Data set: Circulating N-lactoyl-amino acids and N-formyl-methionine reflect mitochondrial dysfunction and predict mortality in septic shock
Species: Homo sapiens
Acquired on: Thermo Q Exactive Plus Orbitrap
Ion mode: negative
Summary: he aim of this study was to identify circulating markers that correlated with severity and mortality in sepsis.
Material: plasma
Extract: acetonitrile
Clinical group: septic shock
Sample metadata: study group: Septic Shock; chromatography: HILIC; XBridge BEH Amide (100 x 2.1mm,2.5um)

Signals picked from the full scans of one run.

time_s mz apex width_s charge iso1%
193 208.845 2.0e5 12 - -
193 85.030 2.0e5 30 - -
193 484.284 1.9e5 9 - -
193 178.040 1.8e5 7 - -
193 132.900 1.7e5 14 - -
193 148.040 1.6e5 13 - -
193 212.840 1.5e5 11 - -
193 112.047 1.5e5 6 - -
193 275.037 1.3e5 13 - -
193 625.359 1.2e5 13 - -
193 532.151 1.0e5 9 - -
193 303.145 1.0e5 11 - -
193 580.313 1.0e5 6 - -
193 300.068 9.9e4 13 - -
193 354.148 9.8e4 8 - -
193 281.020 8.9e4 6 - -
193 271.192 7.4e4 9 - -
193 344.731 7.3e4 7 - -
193 609.364 7.2e4 15 - -
193 761.304 7.1e4 12 - -
193 373.102 7.0e4 13 - -
193 186.077 6.8e4 13 - -
193 342.078 6.5e4 13 - -
193 389.182 6.4e4 6 - -
193 167.837 6.3e4 8 - -
193 351.147 6.1e4 7 - -
193 221.030 5.7e4 11 - -
194 96.970 8.9e5 12 - -
194 255.135 5.1e5 15 1 16
194 269.123 4.0e5 8 2 34
194 213.017 3.1e5 14 - -
194 245.140 2.9e5 13 - -
194 135.895 2.9e5 17 - -
194 170.997 2.8e5 12 - -
194 335.654 2.4e5 11 - -
194 181.041 2.2e5 13 - -
194 195.030 2.1e5 11 - -
194 673.327 2.1e5 12 1 35
194 329.093 2.0e5 13 - -
194 222.077 1.6e5 13 - -
